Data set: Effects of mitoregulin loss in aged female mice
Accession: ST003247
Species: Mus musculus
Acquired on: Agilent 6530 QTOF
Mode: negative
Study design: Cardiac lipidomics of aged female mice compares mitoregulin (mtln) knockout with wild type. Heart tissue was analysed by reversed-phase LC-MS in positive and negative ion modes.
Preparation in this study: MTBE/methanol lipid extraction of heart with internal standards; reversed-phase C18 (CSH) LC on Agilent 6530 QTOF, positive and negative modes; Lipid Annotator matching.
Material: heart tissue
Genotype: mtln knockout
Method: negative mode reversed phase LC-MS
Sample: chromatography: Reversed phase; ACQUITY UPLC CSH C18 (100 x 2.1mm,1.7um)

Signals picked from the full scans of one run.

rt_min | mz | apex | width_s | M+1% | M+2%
4.43 | 311.2 | 1.3e3 | 6 | 20 | -
4.43 | 301.2 | 9.4e2 | 7 | - | -
4.43 | 124.0 | 8.1e2 | 6 | - | -
4.43 | 297.2 | 6.0e2 | 5 | - | -
4.45 | 331.3 | 2.0e3 | 4 | 30 | -
4.46 | 613.5 | 1.5e3 | 4 | 42 | -
4.49 | 739.4 | 2.1e3 | 5 | 40 | -
4.50 | 479.3 | 1.0e3 | 6 | 35 | -
4.52 | 281.2 | 9.0e3 | 6 | 19 | -
4.52 | 1075.5 | 1.4e3 | 5 | 58 | -
4.52 | 395.3 | 8.0e2 | 9 | - | -
4.52 | 487.3 | 8.0e2 | 4 | - | -
4.54 | 723.6 | 1.8e3 | 5 | 41 | -
4.54 | 639.6 | 9.7e2 | 6 | 46 | -
4.54 | 524.3 | 7.0e2 | 4 | - | -
4.55 | 393.3 | 1.8e3 | 5 | 25 | -
4.56 | 403.3 | 5.3e3 | 6 | 21 | 6
4.65 | 501.2 | 8.8e2 | 6 | 41 | -
4.66 | 519.2 | 7.3e2 | 6 | 44 | -
4.69 | 697.4 | 2.2e3 | 5 | 51 | 21
4.69 | 743.4 | 8.4e2 | 5 | 62 | -
4.69 | 205.1 | 6.0e2 | 4 | - | -
4.71 | 733.3 | 5.7e2 | 4 | - | -
4.82 | 663.4 | 1.4e3 | 5 | 42 | -
4.86 | 839.5 | 7.6e2 | 6 | 55 | -
4.88 | 423.3 | 9.0e2 | 5 | - | -
4.93 | 1059.5 | 1.6e3 | 5 | 61 | -
5.05 | 412.3 | 1.6e4 | 5 | 23 | 4
5.05 | 402.3 | 9.5e2 | 5 | - | -
5.06 | 481.2 | 1.6e3 | 7 | 38 | -
5.07 | 443.2 | 2.9e5 | 6 | 34 | 13
5.07 | 489.3 | 3.5e3 | 6 | 39 | 21
5.07 | 479.2 | 3.1e3 | 6 | 38 | -
5.07 | 887.5 | 5.9e2 | 4 | - | -
5.09 | 982.7 | 2.0e3 | 6 | 71 | -
5.16 | 1077.8 | 1.4e3 | 3 | - | -
5.17 | 538.4 | 7.6e4 | 4 | 25 | 4
5.17 | 865.5 | 7.1e4 | 4 | 47 | 11
5.17 | 905.8 | 2.6e3 | 4 | 58 | 17
5.17 | 402.3 | 2.0e3 | 5 | 24 | -
5.17 | 404.3 | 6.7e2 | 4 | - | -
5.18 | 126.9 | 2.3e4 | 10 | - | -
5.18 | 791.5 | 3.8e3 | 5 | 48 | 15
5.18 | 767.5 | 2.5e3 | 6 | 48 | 14
5.18 | 311.2 | 1.6e3 | 6 | 21 | -
5.18 | 778.5 | 9.6e2 | 6 | 62 | -
5.18 | 339.2 | 9.5e2 | 6 | - | -
5.18 | 952.6 | 7.7e2 | 4 | 66 | -
5.18 | 297.2 | 6.3e2 | 6 | - | -
5.18 | 474.4 | 6.0e2 | 4 | - | -
5.19 | 124.0 | 4.1e3 | 5 | - | -
5.19 | 650.6 | 1.6e3 | 5 | 45 | -
5.19 | 377.3 | 1.2e3 | 6 | 27 | -
5.19 | 329.3 | 1.1e3 | 6 | - | -
5.19 | 804.5 | 6.9e2 | 6 | 55 | -
5.20 | 283.3 | 7.3e4 | 6 | 16 | 2
5.20 | 987.6 | 2.7e3 | 4 | 62 | 18
5.20 | 564.4 | 2.1e3 | 4 | 36 | -
5.20 | 325.2 | 1.5e3 | 6 | 21 | 22
5.20 | 985.6 | 1.1e3 | 5 | 61 | -
5.20 | 697.5 | 6.9e2 | 5 | - | -
5.22 | 560.4 | 3.6e3 | 5 | 37 | 11
5.22 | 602.4 | 1.1e3 | 5 | 33 | -
5.22 | 567.5 | 1.1e3 | 6 | 41 | -
5.23 | 841.5 | 3.6e4 | 4 | 47 | 12
5.23 | 577.2 | 1.4e3 | 4 | 48 | -
5.25 | 309.3 | 9.3e2 | 4 | - | -
5.26 | 868.5 | 3.5e3 | 4 | 29 | -
5.30 | 604.5 | 3.6e3 | 5 | 37 | 12
5.31 | 817.5 | 2.8e4 | 5 | 44 | 11
5.31 | 677.4 | 9.1e2 | 7 | 50 | -
5.37 | 913.6 | 1.1e3 | 4 | 60 | -
5.41 | 915.6 | 2.3e3 | 5 | 64 | 19
5.41 | 1043.5 | 9.6e2 | 5 | 57 | -
5.42 | 580.3 | 6.7e2 | 4 | - | -
5.46 | 793.5 | 1.9e3 | 7 | 50 | -
5.49 | 691.4 | 4.8e3 | 5 | 35 | 7
5.49 | 574.4 | 8.0e2 | 5 | - | -
5.50 | 867.5 | 1.2e3 | 7 | 49 | 23
5.50 | 843.5 | 7.2e2 | 8 | 51 | -
5.52 | 517.3 | 1.4e4 | 6 | 42 | 19
5.52 | 819.5 | 1.0e3 | 6 | 54 | -
5.56 | 769.5 | 5.7e3 | 6 | 42 | 13
5.58 | 1351.7 | 9.5e2 | 4 | 88 | -
5.61 | 896.5 | 1.5e3 | 6 | 54 | -
5.61 | 846.5 | 6.2e2 | 10 | 60 | -
5.62 | 564.3 | 3.5e3 | 5 | 41 | -
5.63 | 549.2 | 3.8e3 | 7 | 41 | 26
5.72 | 605.4 | 1.0e3 | 5 | 37 | -
5.74 | 872.5 | 1.0e4 | 7 | 46 | 13
5.74 | 239.1 | 5.8e2 | 4 | - | -
5.75 | 795.5 | 5.7e2 | 7 | - | -
5.76 | 618.5 | 6.4e2 | 5 | - | -
5.77 | 808.5 | 6.6e2 | 6 | 55 | -
5.80 | 821.6 | 3.6e3 | 5 | 46 | 12
5.81 | 819.5 | 5.0e3 | 8 | 49 | -
5.81 | 866.6 | 5.6e2 | 4 | - | -
5.88 | 719.5 | 1.2e3 | 7 | 47 | -
5.90 | 922.6 | 1.2e4 | 6 | 54 | 16
5.90 | 784.5 | 8.2e3 | 6 | 49 | 14
